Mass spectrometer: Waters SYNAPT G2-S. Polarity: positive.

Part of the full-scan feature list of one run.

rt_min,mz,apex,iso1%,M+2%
3.09,228.134,5.7e2,-,-
3.09,405.201,4.9e2,-,-
3.09,539.040,4.4e2,-,-
3.11,302.001,2.9e3,16,-
3.11,451.101,1.1e3,-,-
3.11,314.111,9.4e2,-,-
3.11,418.172,8.2e2,-,-
3.11,297.108,7.8e2,-,-
3.11,102.047,7.6e2,-,-
3.11,117.057,6.2e2,-,-
3.11,473.084,4.9e2,37,-
3.11,319.091,4.8e2,-,-
3.12,300.095,1.6e3,-,-
3.12,356.150,4.7e2,-,-
3.12,236.101,4.4e2,-,-
3.14,323.982,1.1e3,-,-
3.14,459.905,1.0e3,-,-
3.14,443.932,6.2e2,-,-
3.16,361.172,9.4e2,-,-
3.16,481.886,6.8e2,-,-
3.16,405.974,6.0e2,-,-
3.17,261.087,6.8e2,-,-
3.17,383.153,6.2e2,-,-
3.19,295.129,5.1e2,-,-
3.21,397.169,1.5e3,-,-
3.21,375.187,1.3e3,28,-
3.23,488.281,7.3e2,-,-
3.23,211.105,5.3e2,-,-
3.24,193.930,5.1e2,-,-
3.26,245.093,5.9e2,-,-
3.26,310.176,5.3e2,-,-
3.26,242.100,4.8e2,-,-
3.26,373.254,4.4e2,-,-
3.28,267.078,9.3e2,-,-
3.28,140.068,7.6e2,-,-
3.29,273.085,4.4e2,-,-
3.31,257.147,4.8e2,-,-
3.31,153.041,4.6e2,-,-
3.33,295.165,5.0e3,-,-
3.33,318.165,9.0e2,-,-
3.33,352.112,7.9e2,-,-
3.33,384.138,6.5e2,-,-
3.35,138.055,9.5e2,-,-
3.35,307.064,9.0e2,-,-
3.35,413.265,5.8e2,-,-
3.35,153.103,5.0e2,-,-
3.36,130.055,6.1e2,-,-
3.36,369.174,4.6e2,-,-
3.38,247.129,4.7e3,16,-
3.38,269.111,2.2e3,14,-
3.38,181.097,8.4e2,-,-
3.38,336.123,7.1e2,-,-
3.38,358.106,6.3e2,-,-
3.41,221.090,3.0e3,18,-
3.41,199.108,2.0e3,18,-
3.41,229.125,5.7e2,-,-
3.43,173.128,2.9e3,19,-
3.43,405.197,1.4e3,28,-
3.43,346.197,6.0e2,-,-
3.43,276.142,4.4e2,-,-
3.44,317.147,1.3e3,-,-
3.44,383.046,5.7e2,-,-
3.46,427.179,8.6e2,-,-
3.46,263.099,6.8e2,-,-
3.48,403.229,1.1e3,-,-
3.51,218.081,8.6e2,-,-
3.51,455.171,6.9e2,-,-
3.53,203.052,1.8e3,-,-
3.53,370.159,6.5e2,-,-
3.55,202.086,1.5e3,-,-
3.55,302.079,5.7e2,-,-
3.55,347.189,4.4e2,-,-
3.56,287.100,1.0e3,-,-
3.56,348.176,8.2e2,-,-
3.56,373.158,4.9e2,-,-
3.56,540.737,4.5e2,-,-
3.58,130.079,5.7e2,-,-
3.60,383.203,7.0e3,-,-
3.60,329.127,1.5e3,-,-
3.60,296.168,9.5e2,-,-
3.60,291.097,5.4e2,-,-
3.61,268.126,5.4e3,-,-
3.61,229.118,1.5e3,23,-
3.61,212.091,1.1e3,-,-
3.61,228.134,5.7e2,-,-
3.61,455.176,5.5e2,-,-
3.61,171.149,5.2e2,-,-
3.61,448.783,4.5e2,-,-
3.63,246.145,2.2e3,-,-
3.63,433.192,8.3e2,-,-
3.63,294.826,6.1e2,-,-
3.63,130.086,5.5e2,-,-
3.63,314.218,5.0e2,-,-
3.65,384.206,1.5e3,-,-
3.65,141.102,7.1e2,-,-
3.65,248.099,6.8e2,-,-
3.67,255.131,3.0e3,15,-
3.67,215.139,2.4e3,-,-
3.67,211.106,1.8e3,-,-
3.67,187.144,1.3e3,-,-
3.67,243.075,5.5e2,-,-
3.67,383.152,4.7e2,-,-
3.68,233.149,7.6e3,13,-
3.68,306.852,2.5e3,-,-
3.68,311.129,7.0e2,-,-
3.68,304.149,6.1e2,-,-
3.68,373.281,4.6e2,-,-
3.70,326.132,4.1e3,16,-
3.70,352.201,6.0e2,-,-
3.70,333.182,4.8e2,-,-
3.72,301.076,2.7e3,-,-
3.75,398.203,1.4e3,-,-
3.75,175.087,9.6e2,-,-
3.75,130.056,6.4e2,-,-
3.75,260.197,5.4e2,-,-
3.75,176.121,5.0e2,-,-
3.76,308.121,1.5e3,-,-
3.76,244.136,8.1e2,-,-
3.76,396.186,6.1e2,-,-
3.76,237.086,5.0e2,-,-
3.78,283.126,2.2e3,-,-
3.78,376.171,1.1e3,-,-
3.78,350.124,6.7e2,-,-
3.78,316.807,6.2e2,-,-
3.78,261.087,5.8e2,-,-
3.80,146.060,4.6e2,-,-
3.80,261.144,4.6e2,-,-
3.81,398.153,8.0e2,-,-
3.83,161.096,5.2e2,-,-
3.85,334.161,1.2e3,-,-
3.87,247.128,4.1e3,-,-
3.87,269.110,3.0e3,13,-
3.87,378.126,6.1e2,-,-
3.87,366.211,5.4e2,-,-
3.87,316.150,5.2e2,-,-
3.88,212.091,5.1e2,-,-
3.90,455.224,1.8e3,-,-
3.90,356.142,1.2e3,-,-
3.90,400.195,4.7e2,-,-
3.92,384.138,8.9e2,-,-
3.92,110.071,6.6e2,-,-
3.93,426.801,1.0e3,-,-
3.93,249.087,6.0e2,-,-
3.93,248.133,4.7e2,-,-
3.93,383.095,4.7e2,-,-
3.93,362.155,4.5e2,-,-
3.95,456.227,5.3e2,-,-
3.95,342.108,4.5e2,-,-
3.97,242.150,4.2e3,-,-
3.97,288.148,1.9e3,20,-
3.97,340.147,1.3e3,-,-
3.97,344.182,9.9e2,-,-
3.97,200.115,8.8e2,-,-
3.97,317.218,7.4e2,-,-
3.97,256.093,6.6e2,-,-
3.97,293.116,5.3e2,-,-
3.99,260.160,1.9e3,-,-
3.99,319.140,1.4e3,-,-
3.99,282.141,1.4e3,-,-
3.99,432.245,1.2e3,21,-
3.99,341.122,9.6e2,-,-
3.99,244.136,7.1e2,-,-
4.00,379.207,1.3e3,26,-
4.00,364.161,1.3e3,24,-
4.00,256.872,5.6e2,-,-
4.00,386.658,4.5e2,-,-
4.02,225.121,7.7e3,11,-
4.02,203.139,6.4e3,12,-
4.02,132.102,3.6e3,7,-
4.02,157.133,1.1e3,-,-
4.04,306.105,3.1e3,11,-
4.04,302.113,1.2e3,-,-
4.06,209.092,1.4e3,-,-
4.06,183.113,7.5e2,-,-
4.06,362.195,6.2e2,-,-
4.06,343.188,5.5e2,-,-
4.06,426.055,5.3e2,-,-
4.06,284.124,5.2e2,-,-
4.06,352.147,5.1e2,-,-
4.06,513.180,5.0e2,-,-
4.06,174.128,4.6e2,-,-
4.06,383.218,4.5e2,-,-
4.08,166.080,1.5e3,17,-
4.08,105.070,1.0e3,-,-
4.08,130.056,9.5e2,-,-
4.08,361.196,8.8e2,-,-
4.08,666.698,5.7e2,-,-
4.08,320.122,5.2e2,-,-
4.10,350.121,2.1e3,18,-
4.10,376.821,1.2e3,-,-
4.10,313.122,5.1e2,-,-
4.10,286.175,4.6e2,-,-
4.12,169.097,8.4e3,12,-
4.12,150.058,7.4e2,-,-
4.14,644.717,1.6e3,-,-
4.14,326.132,1.4e3,-,-
4.14,271.109,8.5e2,-,-
4.14,265.123,7.4e2,-,-
4.14,294.825,5.2e2,-,-
4.14,199.107,4.9e2,-,-
4.14,177.127,4.4e2,-,-
4.15,249.127,3.3e3,17,-
4.15,264.123,2.0e3,-,-
4.15,436.756,6.4e2,-,-
4.15,456.195,4.8e2,-,-
4.17,293.119,8.5e2,-,-
4.17,272.160,6.6e2,-,-
4.19,328.139,7.4e3,-,-
4.19,256.176,6.3e3,14,-
4.19,211.105,4.7e3,-,-
4.19,143.118,8.6e2,-,-
4.19,420.787,8.2e2,-,-
4.20,189.123,1.6e3,-,-
4.20,294.142,5.1e2,-,-
4.20,502.782,4.9e2,-,-
4.22,292.118,3.9e3,-,-
4.22,262.888,2.1e3,-,-
4.22,312.133,1.4e3,-,-
4.22,518.752,9.1e2,-,-
4.22,212.104,5.2e2,-,-
4.24,660.682,6.2e2,-,-
4.26,406.814,8.9e2,-,-
4.26,646.711,5.3e2,-,-
4.27,404.819,4.5e3,-,-
4.27,398.802,1.5e3,-,-
4.27,329.142,1.4e3,-,-
4.27,300.839,9.6e2,-,-
4.27,130.063,8.5e2,-,-
4.27,491.199,6.6e2,-,-
4.27,462.218,5.3e2,-,-
4.29,382.836,1.7e3,-,-
4.29,482.187,1.4e3,27,19
4.29,414.775,1.2e3,-,-
4.29,312.141,1.1e3,-,-
4.29,418.173,7.3e2,-,-
4.29,676.656,5.5e2,-,-
4.29,478.107,5.4e2,-,-
4.29,455.173,4.9e2,-,-
4.29,188.070,4.5e2,-,-
4.31,164.920,9.2e3,-,-
4.31,383.057,8.8e2,-,-
4.32,333.191,7.3e3,18,-
4.32,504.170,9.3e2,-,-
4.32,583.307,7.3e2,33,-
4.34,377.143,4.6e3,-,-
4.34,355.161,4.5e3,18,4
4.34,472.286,2.0e3,23,-
4.34,378.138,8.9e2,-,-
4.34,497.090,8.4e2,-,-
4.34,432.207,6.1e2,-,-
4.34,172.943,5.4e2,-,-
4.34,337.147,5.2e2,-,-
4.34,227.642,4.7e2,-,-
4.36,255.131,4.5e3,14,-
4.36,147.076,2.5e3,-,-
4.36,187.144,1.4e3,-,-
4.36,244.133,1.1e3,-,-
4.36,408.187,4.7e2,-,-
4.38,385.218,7.2e2,-,-
4.38,401.213,5.8e2,-,-
4.38,425.168,5.6e2,-,-
4.38,171.149,5.4e2,-,-
4.39,524.767,2.9e3,-,-
4.39,764.666,9.4e2,-,-
4.39,526.761,6.9e2,-,-
4.39,649.282,4.6e2,-,-
4.39,454.192,4.4e2,-,-
4.42,359.228,9.1e2,-,-
4.42,780.633,4.4e2,-,-
4.44,375.187,3.6e3,-,-
4.44,397.169,2.6e3,-,-
4.44,224.128,1.2e3,-,-
4.44,380.142,9.8e2,-,-
4.44,437.060,9.8e2,-,-
4.44,431.043,6.3e2,-,-
4.44,121.084,5.4e2,-,-
4.46,148.060,2.2e3,-,-
4.46,277.118,1.4e3,-,-
4.46,304.140,5.0e2,-,-
4.46,419.215,5.0e2,-,-
4.49,303.131,2.6e3,-,-
4.49,152.057,7.7e2,-,-
4.49,358.161,5.9e2,-,-
4.49,462.220,4.4e2,-,-
4.51,183.113,1.1e3,-,-
4.51,275.102,1.0e3,21,-
4.51,291.093,5.7e2,-,-
4.52,201.123,8.1e3,9,-
4.52,398.153,6.6e3,19,-
4.52,229.118,3.8e3,-,-
4.52,447.208,1.7e3,-,-
4.52,212.092,1.4e3,-,-
4.52,141.102,8.4e2,-,-
4.52,187.107,8.4e2,-,-
4.52,389.060,6.4e2,-,-
4.52,411.041,5.5e2,-,-
4.52,469.191,5.4e2,-,-
4.52,420.136,4.7e2,-,-
4.54,376.171,5.4e3,18,-
4.54,556.706,7.1e2,-,-
4.54,286.866,5.4e2,-,-
4.56,249.084,3.2e3,13,-
4.56,130.056,8.6e2,-,-
4.56,389.250,5.4e2,-,-
4.56,417.237,5.1e2,-,-
4.58,332.181,6.9e2,-,-
4.59,526.762,6.1e2,-,-
4.61,354.165,5.7e2,-,-
4.61,524.247,4.5e2,-,-
4.61,413.030,4.4e2,-,-
4.63,225.124,1.8e3,-,-
4.63,403.075,1.2e3,-,-
4.63,383.056,1.1e3,22,-
4.63,540.737,7.5e2,-,-
4.64,197.128,8.3e3,11,-
4.64,182.081,4.1e3,-,-
4.64,333.106,3.8e3,13,-
4.64,132.102,3.5e3,-,-
4.64,261.144,3.3e3,15,9
4.64,280.096,1.6e3,-,-
4.64,136.076,1.4e3,-,-
4.64,294.098,1.1e3,-,-
4.64,523.025,6.7e2,-,-
4.64,397.060,5.1e2,-,-
4.64,195.959,4.9e2,-,-
4.66,165.055,6.9e2,-,-
4.66,391.191,5.4e2,-,-
4.66,151.061,5.2e2,-,-
4.66,141.066,4.9e2,-,-
4.66,147.044,4.4e2,-,-
4.68,173.129,7.7e2,-,-
4.68,412.174,5.3e2,-,-
4.68,166.917,5.3e2,-,-
4.70,355.197,1.3e3,-,-
4.70,546.749,7.1e2,-,-
4.70,304.149,6.6e2,-,-
4.71,344.182,2.1e3,25,-
4.71,429.187,8.1e2,27,-
4.71,406.815,7.1e2,-,-
4.71,204.064,4.6e2,-,-
4.71,415.216,4.4e2,-,-
4.73,284.870,5.3e3,-,-
4.73,370.158,2.6e3,16,-
4.73,278.853,9.9e2,-,-
4.73,435.207,5.5e2,-,-
4.73,786.647,5.4e2,-,-
4.73,395.154,5.2e2,-,-
4.73,144.081,4.6e2,-,-
4.76,279.093,7.8e3,-,-
4.76,118.086,2.6e3,-,-
4.76,142.939,1.7e3,-,-
4.76,113.964,8.1e2,-,-
4.76,256.872,6.2e2,-,-
4.76,342.163,5.8e2,-,-
4.76,457.189,5.7e2,-,-
4.76,179.981,4.6e2,-,-
4.76,417.141,4.5e2,-,-
4.78,329.180,9.2e2,-,-
4.78,502.781,5.4e2,-,-
4.78,417.244,4.8e2,-,-
4.79,130.056,9.0e2,-,-
4.79,508.248,4.8e2,-,-
4.79,268.126,4.8e2,-,-
4.81,315.095,2.1e3,13,-
4.81,136.922,1.0e3,-,-
4.81,392.793,8.4e2,-,-
4.81,247.119,6.4e2,-,-
4.81,366.698,5.7e2,-,-
4.81,356.138,4.6e2,-,-
4.83,423.223,1.1e3,-,-
4.83,534.724,8.0e2,-,-
4.84,181.097,1.9e3,-,-
4.84,302.171,1.5e3,19,-
4.84,512.196,5.6e2,-,-
4.84,324.154,5.2e2,-,-
4.86,173.081,6.7e2,-,-
4.86,654.102,4.8e2,-,-
4.86,292.128,4.4e2,-,-
4.88,369.213,7.7e2,-,-
4.88,288.198,6.2e2,-,-
4.88,180.895,5.5e2,-,-
4.88,660.686,5.5e2,-,-
4.88,697.077,5.2e2,-,-
4.90,653.111,2.4e3,-,-
4.90,390.187,2.4e3,23,-
4.90,539.159,2.4e3,33,-
4.90,542.068,2.2e3,15,-
4.90,675.092,1.7e3,33,-
4.90,412.170,1.5e3,-,-
4.90,338.049,1.4e3,37,-
4.90,312.154,1.2e3,-,-
4.90,272.160,1.0e3,-,-
4.90,372.176,8.8e2,-,-
4.90,278.071,7.9e2,-,-
4.90,517.178,6.7e2,-,-
4.90,112.050,6.6e2,-,-
4.90,154.933,6.6e2,-,-
4.90,540.039,5.4e2,-,-
4.90,418.228,5.4e2,-,-
4.91,284.149,1.7e3,-,-
